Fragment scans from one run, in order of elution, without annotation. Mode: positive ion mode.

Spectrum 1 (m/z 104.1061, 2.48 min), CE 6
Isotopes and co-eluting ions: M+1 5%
102.1257 1
104.1059 100

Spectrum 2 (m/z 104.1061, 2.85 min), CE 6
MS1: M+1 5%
102.1266 4
104.1061 100

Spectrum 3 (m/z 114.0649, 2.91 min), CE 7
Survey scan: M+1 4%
111.0414 2
111.0529 1
111.0775 1
114.0655 100

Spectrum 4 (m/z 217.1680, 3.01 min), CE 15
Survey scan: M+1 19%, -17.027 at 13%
114.0647 100
115.0673 4
217.1676 6

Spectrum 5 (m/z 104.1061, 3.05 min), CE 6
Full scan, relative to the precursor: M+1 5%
102.1263 11
104.1063 100

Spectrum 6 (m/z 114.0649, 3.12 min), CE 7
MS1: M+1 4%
111.0414 1
114.0652 100

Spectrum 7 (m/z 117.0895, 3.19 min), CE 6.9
114.0651 100
115.0679 5

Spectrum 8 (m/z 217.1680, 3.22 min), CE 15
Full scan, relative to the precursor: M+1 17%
114.0648 100
115.0682 5
217.1681 6

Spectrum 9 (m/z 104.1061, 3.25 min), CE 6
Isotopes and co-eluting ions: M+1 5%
102.1264 21
104.1062 100

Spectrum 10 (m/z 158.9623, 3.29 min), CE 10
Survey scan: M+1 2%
112.0743 4
114.0647 100
157.1433 4

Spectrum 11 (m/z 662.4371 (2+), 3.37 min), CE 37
102.0906 8
114.0644 69
133.0843 43
134.0870 8
136.0460 42
138.9054 15
196.8619 14
198.8596 17
200.8578 9
221.0201 14
235.0591 16
256.8177 14
282.2764 9
357.1433 12
371.1596 12
383.1366 9
439.1991 35
440.2030 16
495.2613 100
496.2660 29
551.3231 34
552.3279 11

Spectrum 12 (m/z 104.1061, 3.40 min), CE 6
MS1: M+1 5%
102.1266 31
104.1060 100

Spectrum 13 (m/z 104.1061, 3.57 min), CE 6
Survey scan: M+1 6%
102.1264 27
104.1061 100

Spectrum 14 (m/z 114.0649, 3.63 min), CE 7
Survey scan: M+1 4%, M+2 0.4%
111.0432 5
111.0908 1
112.0953 1
114.0646 100

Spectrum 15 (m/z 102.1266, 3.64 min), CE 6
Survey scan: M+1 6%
100.0739 2
102.1265 100

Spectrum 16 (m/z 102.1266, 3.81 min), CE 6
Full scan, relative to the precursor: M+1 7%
100.0744 3
100.1086 1
102.1265 100

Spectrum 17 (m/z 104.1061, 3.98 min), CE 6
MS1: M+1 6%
102.1264 62
104.1061 100

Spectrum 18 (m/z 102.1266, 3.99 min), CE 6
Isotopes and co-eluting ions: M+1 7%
100.0782 3
100.1088 1
102.1265 100

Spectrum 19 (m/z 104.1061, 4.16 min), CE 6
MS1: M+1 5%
102.1265 82
104.1058 100

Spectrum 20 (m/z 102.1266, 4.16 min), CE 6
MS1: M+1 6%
100.0760 2
102.1267 100

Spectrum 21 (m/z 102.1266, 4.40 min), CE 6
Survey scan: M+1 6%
100.0745 2
100.0913 2
100.1091 1
102.1265 100

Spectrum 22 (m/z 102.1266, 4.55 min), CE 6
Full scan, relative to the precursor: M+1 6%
100.0819 2
100.1099 3
102.1266 100

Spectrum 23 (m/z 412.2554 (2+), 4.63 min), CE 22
113.1055 44
115.0855 33
119.0839 77
130.1323 76
141.1006 29
207.0893 46
238.1075 60
266.1024 42
307.1649 36
324.1913 32
394.2442 100
395.2451 18
402.1627 22
405.2134 50
406.2407 31
407.1949 27
408.2640 25
412.2542 22
419.2292 22
420.2576 28
421.2109 22
422.2377 22

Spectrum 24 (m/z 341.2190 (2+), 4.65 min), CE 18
104.1169 13
113.1059 33
115.0853 15
130.1323 48
202.0879 14
238.1079 45
265.1184 28
266.1056 18
332.1589 27
333.1058 29
333.1802 15
334.1759 54
336.1562 57
341.2187 48
346.1761 16
347.1198 18
348.1538 17
348.1924 13
350.1705 100
351.1729 15
351.2008 21
352.1873 26

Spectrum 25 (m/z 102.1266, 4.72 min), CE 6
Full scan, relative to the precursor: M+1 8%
100.0870 1
100.1089 2
102.1266 100

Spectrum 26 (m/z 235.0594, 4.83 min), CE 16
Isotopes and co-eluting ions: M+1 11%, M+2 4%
118.0632 9
144.0791 16
146.0586 86
147.0617 4
170.0577 5
188.0687 100
189.0717 4

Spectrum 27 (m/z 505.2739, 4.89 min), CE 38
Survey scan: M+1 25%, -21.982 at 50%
104.1060 71
105.1093 3
124.9984 18
166.0610 5
184.0718 100
185.0748 5

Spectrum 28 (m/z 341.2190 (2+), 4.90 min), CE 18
100.0746 20
104.1172 27
113.1059 47
115.0855 16
130.1323 80
141.1010 20
238.1075 40
265.1181 29
266.1028 16
322.3429 32
332.1620 15
333.1818 23
334.1753 60
335.1790 17
336.1546 37
341.2179 68
346.1779 19
348.1912 16
350.1704 100
351.1757 17
351.2029 38
354.2529 16

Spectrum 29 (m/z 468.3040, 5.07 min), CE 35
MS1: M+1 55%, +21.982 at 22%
100.0744 15
104.1059 48
111.0894 11
112.0979 11
112.8945 14
113.1057 100
115.0846 53
129.1006 14
130.1325 48
140.1155 15
141.1006 25
143.0800 18
155.0810 12
156.1474 18
184.0711 55
184.1423 11
202.0872 26
238.1081 57
266.1033 21
281.1501 29
307.1646 13
321.1443 11

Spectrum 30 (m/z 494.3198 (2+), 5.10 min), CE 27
104.1059 75
105.1087 6
112.8945 6
113.1058 7
115.0850 6
124.9983 4
130.1325 8
143.0797 5
184.0714 100
185.0744 6
238.1079 5
266.1030 4
281.1496 4
313.2702 4
465.2793 4
478.3242 3
479.2962 8
489.2782 6
491.2955 9
496.3344 6
503.2927 4
505.2724 7

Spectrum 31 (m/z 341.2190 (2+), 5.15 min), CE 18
100.0742 13
104.1175 25
113.1053 46
115.0862 17
129.1013 12
130.1322 100
238.1083 56
265.1176 24
266.1044 16
281.1501 12
322.3435 24
324.1909 15
332.1628 20
334.1757 33
335.1765 12
336.1548 33
341.2186 90
348.1551 11
350.1703 82
351.1725 17
351.2003 18
354.2562 12

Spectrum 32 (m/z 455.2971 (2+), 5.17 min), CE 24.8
112.8942 24
113.1057 66
115.0848 32
130.1323 76
143.0801 23
158.1260 18
201.1687 30
238.1080 46
254.1629 38
266.1015 18
281.1500 38
435.2709 16
437.2856 18
448.2525 100
449.2553 22
449.2846 54
450.2107 19
450.2760 14
451.3022 20
455.2967 27
463.3001 30
465.2804 53

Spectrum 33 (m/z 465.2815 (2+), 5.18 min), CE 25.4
112.8941 24
113.1059 94
115.0850 63
127.0845 15
129.0997 22
130.1325 87
143.0795 24
158.1269 18
201.1684 24
238.1079 57
254.1625 31
266.1033 32
281.1496 60
324.1906 15
437.2854 17
455.2964 33
462.2307 16
463.3010 41
465.2804 81
467.2918 17
477.2780 100
478.2791 17

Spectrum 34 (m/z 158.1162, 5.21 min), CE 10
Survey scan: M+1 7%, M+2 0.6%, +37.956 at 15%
157.1409 1
158.1162 100

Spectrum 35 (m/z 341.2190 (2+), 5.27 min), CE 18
100.0749 14
104.1168 26
113.1060 61
114.1055 11
115.0847 15
129.1011 11
130.1323 100
141.0992 12
143.0803 12
202.0887 23
238.1078 78
265.1187 22
324.1913 18
332.1603 15
333.1796 13
334.1764 43
336.1546 37
341.2180 91
346.1779 10
350.1702 73
351.1718 23
351.2030 16

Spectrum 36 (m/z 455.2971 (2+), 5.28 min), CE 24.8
113.1059 84
115.0853 47
130.1323 100
143.0799 30
156.1474 23
158.1268 28
201.1684 30
238.1088 45
254.1632 20
266.1025 22
281.1511 50
307.1651 18
324.1922 21
437.2858 31
448.2514 91
449.2552 20
449.2843 72
450.2853 31
451.3018 20
455.2972 35
463.2994 23
465.2816 63

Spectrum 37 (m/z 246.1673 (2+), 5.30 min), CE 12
113.1053 22
114.1023 9
114.1262 25
115.0852 10
124.0854 35
130.1321 16
142.1574 25
152.1173 10
187.1002 11
188.0691 11
224.1203 11
239.1272 11
240.1775 50
241.1458 31
242.1260 16
242.2814 100
243.2840 20
246.1680 21
252.1593 44
254.1931 25
255.2262 43
256.0962 10

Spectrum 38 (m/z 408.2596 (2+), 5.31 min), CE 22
113.1060 44
115.0849 24
127.0845 7
129.1010 8
130.1324 42
141.1010 11
143.0791 12
157.1431 10
238.1077 29
266.1035 12
281.1498 13
307.1649 10
324.1919 19
394.2445 76
395.2484 17
397.2978 11
404.2274 8
405.2128 21
406.2418 100
408.2593 34
410.2764 9
412.2543 8

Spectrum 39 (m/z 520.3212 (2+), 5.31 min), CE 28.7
104.1059 61
113.1059 62
115.0851 23
127.0848 16
129.1008 23
130.1326 58
143.0797 25
158.1269 19
184.0711 60
238.1078 46
266.1032 22
281.1499 46
324.1906 15
505.2745 76
506.2771 25
508.3224 50
509.3260 18
517.2726 17
520.3210 100
522.3364 27
526.3323 15
532.3196 20

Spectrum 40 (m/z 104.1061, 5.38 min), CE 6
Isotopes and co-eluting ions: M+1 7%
101.1046 2
102.1263 53
104.1055 100

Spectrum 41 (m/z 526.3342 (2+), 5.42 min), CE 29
104.1056 25
113.1058 66
115.0849 42
129.1002 18
130.1324 60
133.0840 16
141.1004 18
143.0794 27
156.1470 26
158.1262 18
238.1082 43
281.1497 42
324.1930 20
508.3228 28
519.2888 28
520.3203 100
521.3228 31
522.3333 29
532.3195 45
534.3367 48
535.3373 17
536.3195 18

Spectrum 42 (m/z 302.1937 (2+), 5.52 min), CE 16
102.0903 100
103.0925 5
113.1060 12
115.0844 6
123.1150 32
124.1182 4
130.1316 5
141.0998 5
166.0821 7
202.0868 6
202.1048 10
238.1078 7
281.1490 6
286.2679 4
295.2196 5
296.3288 6
297.2353 5
302.1927 59
304.2065 16
307.1646 6
308.1620 8
311.2137 11

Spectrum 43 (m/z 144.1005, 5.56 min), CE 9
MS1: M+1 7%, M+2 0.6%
102.0539 1
144.1005 100

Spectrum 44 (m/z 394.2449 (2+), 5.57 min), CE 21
113.1061 54
115.0852 25
127.0840 18
129.1013 20
130.1322 100
141.1004 31
143.0790 16
156.1472 13
173.1733 14
238.1074 34
266.1036 24
281.1497 40
377.2164 13
384.2611 26
385.2991 18
391.1957 48
394.2445 72
397.2968 15
399.3138 13
405.2121 34
406.2428 33
407.2425 14

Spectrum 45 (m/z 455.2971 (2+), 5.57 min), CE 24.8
113.1058 73
115.0853 55
127.0839 19
129.1008 24
130.1322 100
141.1007 18
143.0796 27
144.1006 15
156.1472 22
158.1261 18
201.1689 23
238.1072 54
254.1630 17
266.1037 37
281.1506 35
324.1898 15
437.2853 40
448.2538 31
449.2841 58
451.2972 16
455.2954 40
465.2810 52

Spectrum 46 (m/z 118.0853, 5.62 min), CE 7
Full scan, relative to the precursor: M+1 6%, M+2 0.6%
114.0912 1
118.0854 100

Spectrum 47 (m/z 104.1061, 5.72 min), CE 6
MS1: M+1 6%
100.0745 6
102.0536 30
102.0910 10
102.1261 60
104.1060 100

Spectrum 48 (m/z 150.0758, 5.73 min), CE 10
105.9518 4
107.0593 8
112.0508 100
113.0543 5
113.1080 4
114.0486 11
114.1005 3
146.1052 19
147.1112 5
148.1090 4
150.0755 40

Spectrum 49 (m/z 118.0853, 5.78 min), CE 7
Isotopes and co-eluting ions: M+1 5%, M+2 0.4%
118.0857 100
118.1439 5

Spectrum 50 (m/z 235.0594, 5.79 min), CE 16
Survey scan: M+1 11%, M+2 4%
114.0531 4
118.0852 80
119.0874 5
142.0843 38
143.0884 4
229.1525 100
230.1560 9
235.0582 3

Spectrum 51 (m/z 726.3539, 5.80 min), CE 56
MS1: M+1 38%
118.0850 100
119.0874 5
140.0670 5
180.9005 3

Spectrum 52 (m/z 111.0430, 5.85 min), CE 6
100.0740 7
102.0529 32
103.0609 12
111.0438 100

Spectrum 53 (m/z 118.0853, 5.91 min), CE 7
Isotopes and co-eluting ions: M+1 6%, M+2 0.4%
118.0855 100
118.1439 5

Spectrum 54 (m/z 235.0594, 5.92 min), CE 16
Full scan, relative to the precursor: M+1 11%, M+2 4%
114.0528 4
118.0850 94
119.0906 4
124.0741 6
124.0835 5
142.0847 38
142.1567 5
229.1523 100
230.1551 16
235.0580 8

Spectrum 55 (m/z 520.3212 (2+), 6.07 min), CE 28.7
111.0893 7
113.1055 28
115.0847 17
129.1007 10
130.1321 36
143.0804 7
156.1471 10
186.1206 8
238.1072 14
254.8959 10
324.1899 9
502.3102 10
505.2735 23
506.2755 9
507.2907 7
508.3222 11
511.3724 10
517.2722 13
520.3193 100
522.3340 10
523.3422 7
526.4218 8

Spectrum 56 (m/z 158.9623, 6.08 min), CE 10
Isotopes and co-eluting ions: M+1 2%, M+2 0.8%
116.0461 100
117.0497 5
120.0777 23
121.0824 4
156.0393 12

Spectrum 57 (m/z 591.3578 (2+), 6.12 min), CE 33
113.1057 24
115.0846 15
130.1327 25
156.1472 10
158.1264 8
173.1725 7
238.1067 8
254.8963 11
573.3465 10
574.3506 11
575.3604 13
576.3112 14
576.3570 9
577.3743 12
578.3773 11
578.4104 8
579.3617 9
582.4119 9
591.3564 100
593.3640 14
597.4579 7
603.3573 9

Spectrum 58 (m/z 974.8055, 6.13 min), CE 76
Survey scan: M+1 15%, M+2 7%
113.1052 5
115.0842 3
130.1323 7
158.9621 90
169.0947 4
176.0627 5
210.0484 5
216.9194 5
224.0991 3
226.9493 100
254.8962 3
322.8853 7
339.9853 4
549.2914 4

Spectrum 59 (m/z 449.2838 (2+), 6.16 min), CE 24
113.1057 23
115.0845 9
129.1006 9
130.1324 30
143.0797 7
156.1496 8
157.0953 7
176.0632 10
186.9097 7
204.0050 14
238.1079 11
249.0577 8
254.8959 12
281.1495 7
437.2857 15
440.3398 25
445.2042 12
446.2371 8
449.2837 100
454.3543 7
455.3846 10
462.2305 7

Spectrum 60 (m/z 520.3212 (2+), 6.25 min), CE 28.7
113.1059 32
115.0848 18
127.0850 7
130.1322 35
141.1004 8
143.0795 8
156.1474 10
158.1275 7
176.0633 12
186.9087 10
204.0034 14
254.8964 19
266.1028 9
281.1497 8
502.3104 10
505.2744 16
508.3230 8
511.3741 9
517.2720 8
520.3197 100
522.3279 9
526.4217 8

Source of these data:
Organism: Homo sapiens
Acquired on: Agilent 6550 QTOF
Sample: method: HILIC positive mode; material: follicular fluid; clinical group: unexplained infertility; sample source: Follicular fluid; fertility status: UI
Project: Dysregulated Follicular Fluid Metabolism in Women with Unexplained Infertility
